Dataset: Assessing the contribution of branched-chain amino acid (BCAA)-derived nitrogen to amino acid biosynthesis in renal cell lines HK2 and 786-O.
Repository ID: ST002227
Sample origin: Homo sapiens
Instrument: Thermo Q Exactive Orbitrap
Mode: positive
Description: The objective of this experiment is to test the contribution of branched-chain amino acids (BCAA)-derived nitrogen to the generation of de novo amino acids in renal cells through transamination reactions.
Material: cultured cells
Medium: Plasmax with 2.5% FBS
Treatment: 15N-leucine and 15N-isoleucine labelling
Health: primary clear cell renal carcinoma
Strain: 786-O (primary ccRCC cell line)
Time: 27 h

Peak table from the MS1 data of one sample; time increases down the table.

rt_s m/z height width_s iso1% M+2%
693 250.092 2.5e5 16 - -
693 301.069 1.5e5 10 - -
693 137.983 1.3e5 55 - -
693 338.265 1.2e5 8 - -
693 260.043 1.1e5 9 - -
693 143.039 1.0e5 27 - -
695 348.069 4.0e5 20 - -
695 431.071 3.6e5 10 - -
695 112.050 2.3e5 29 - -
695 234.066 1.7e5 23 - -
695 420.161 1.0e5 6 - -
695 234.038 9.5e4 15 - -
695 187.143 8.2e4 13 - -
696 401.139 8.8e5 18 - -
696 184.101 2.4e5 32 - -
696 402.136 1.5e5 22 - -
696 158.165 1.4e5 42 - -
696 215.023 1.4e5 16 - -
696 349.066 1.1e5 18 - -
696 143.081 1.0e5 153 - -
696 308.063 1.0e5 8 - -
696 300.036 9.9e4 13 - -
696 189.073 8.5e4 36 - -
697 138.055 5.7e5 13 - -
697 422.034 5.0e5 13 - -
697 652.050 3.8e5 11 36 -
697 234.088 1.9e5 27 - -
697 199.084 1.6e5 14 - -
697 218.061 1.4e5 19 - -
697 145.097 1.2e5 11 - -
697 243.278 9.1e4 17 - -
698 625.113 9.1e5 11 34 10
698 193.094 6.4e5 21 - -
698 674.032 2.1e5 14 41 -
698 364.120 1.6e5 15 - -
698 237.075 1.2e5 15 - -
698 224.136 1.0e5 9 - -
698 126.055 1.0e5 11 - -
698 423.032 9.8e4 10 - -
698 365.104 9.2e4 14 - -
